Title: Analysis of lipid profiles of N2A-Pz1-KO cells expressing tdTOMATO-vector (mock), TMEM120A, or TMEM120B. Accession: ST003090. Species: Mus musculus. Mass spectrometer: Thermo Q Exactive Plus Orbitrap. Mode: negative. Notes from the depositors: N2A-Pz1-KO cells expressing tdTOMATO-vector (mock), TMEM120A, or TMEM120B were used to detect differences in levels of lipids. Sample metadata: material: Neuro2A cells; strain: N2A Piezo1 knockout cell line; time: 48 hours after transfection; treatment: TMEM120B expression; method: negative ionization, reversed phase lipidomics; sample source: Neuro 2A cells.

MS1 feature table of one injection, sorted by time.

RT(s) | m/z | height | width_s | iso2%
747 | 360.2990 | 7.6e4 | 9 | -
747 | 387.2913 | 5.9e4 | 5 | -
747 | 1021.5272 | 5.6e4 | 5 | -
747 | 225.1496 | 5.3e4 | 19 | -
747 | 492.8887 | 4.8e4 | 11 | -
748 | 806.4995 | 3.3e5 | 13 | -
748 | 910.5681 | 1.3e5 | 8 | -
748 | 522.3223 | 1.1e5 | 11 | -
748 | 267.1438 | 6.8e4 | 5 | -
748 | 621.4400 | 6.1e4 | 7 | -
748 | 420.2943 | 5.3e4 | 11 | -
748 | 934.2984 | 7.9e4 | 18 | -
748 | 478.3182 | 7.1e4 | 7 | -
748 | 238.0374 | 6.2e4 | 17 | -
749 | 387.0260 | 1.5e5 | 23 | -
749 | 419.2390 | 8.2e4 | 17 | -
749 | 781.4853 | 6.3e4 | 9 | -
749 | 510.9882 | 5.5e4 | 32 | -
749 | 1179.7385 | 3.4e5 | 8 | 26
749 | 783.5033 | 1.5e5 | 12 | -
749 | 381.3372 | 1.4e5 | 13 | -
749 | 827.5576 | 9.8e4 | 11 | -
749 | 496.9725 | 8.0e4 | 32 | -
749 | 845.5379 | 7.7e4 | 12 | -
749 | 760.5523 | 6.4e4 | 11 | -
750 | 759.5035 | 3.4e5 | 12 | -
750 | 537.4884 | 9.5e4 | 10 | -
750 | 213.1496 | 7.4e4 | 23 | -
750 | 775.5262 | 5.8e4 | 6 | -
750 | 581.3638 | 5.8e4 | 16 | -
750 | 831.5294 | 5.7e4 | 8 | -
750 | 897.5590 | 4.9e4 | 4 | -
750 | 1047.5425 | 1.5e5 | 6 | -
750 | 780.4820 | 1.3e5 | 11 | -
750 | 679.4935 | 1.1e5 | 11 | -
750 | 835.2634 | 1.1e5 | 22 | -
750 | 941.4973 | 5.8e4 | 7 | -
751 | 769.5047 | 1.7e5 | 8 | -
751 | 848.5697 | 1.1e5 | 6 | -
751 | 475.0303 | 9.0e4 | 10 | -
